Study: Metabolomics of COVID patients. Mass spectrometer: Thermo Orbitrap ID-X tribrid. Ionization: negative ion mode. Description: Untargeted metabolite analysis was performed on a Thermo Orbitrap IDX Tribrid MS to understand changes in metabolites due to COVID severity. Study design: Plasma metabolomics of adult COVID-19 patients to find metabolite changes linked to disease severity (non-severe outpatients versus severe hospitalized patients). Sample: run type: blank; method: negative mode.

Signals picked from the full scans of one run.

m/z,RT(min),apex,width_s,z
99.9238,5.28,1.6e6,2,-
89.0226,5.29,9.2e5,2,-
100.9315,5.33,1.7e6,6,-
99.9237,5.33,1.6e6,4,-
89.0226,5.34,1.0e6,3,-
116.9261,5.37,4.4e6,4,-
100.9316,5.39,1.8e6,2,-
99.9237,5.39,1.7e6,4,-
112.9833,5.39,1.2e6,5,-
89.0226,5.39,1.0e6,8,-
100.9315,5.42,1.7e6,5,-
99.9237,5.43,1.6e6,3,-
100.9315,5.47,1.8e6,8,-
99.9237,5.47,1.7e6,4,-
112.9833,5.47,1.2e6,6,-
116.9261,5.52,4.3e6,3,1
99.9237,5.53,1.6e6,3,-
112.9833,5.54,1.2e6,7,-
89.0226,5.54,9.9e5,6,-
100.9316,5.55,1.7e6,2,-
116.9260,5.56,4.4e6,7,1
100.9314,5.56,1.8e6,7,1
99.9237,5.56,1.7e6,7,1
89.0225,5.61,9.9e5,6,-
116.9261,5.63,4.0e6,2,1
89.0226,5.65,8.1e5,2,-
100.9315,5.68,1.8e6,3,-
116.9260,5.69,4.3e6,4,-
99.9237,5.69,1.7e6,4,-
100.9314,5.69,1.8e6,3,-
100.9316,5.72,1.9e6,2,-
89.0225,5.72,1.0e6,6,-
112.9833,5.74,1.3e6,13,-
112.9834,5.76,1.2e6,3,-
99.9238,5.78,1.6e6,2,1
116.9260,5.79,4.3e6,4,-
89.0226,5.81,9.4e5,4,-
100.9314,5.82,1.9e6,8,-
99.9237,5.82,1.7e6,5,-
116.9261,5.83,4.0e6,2,1
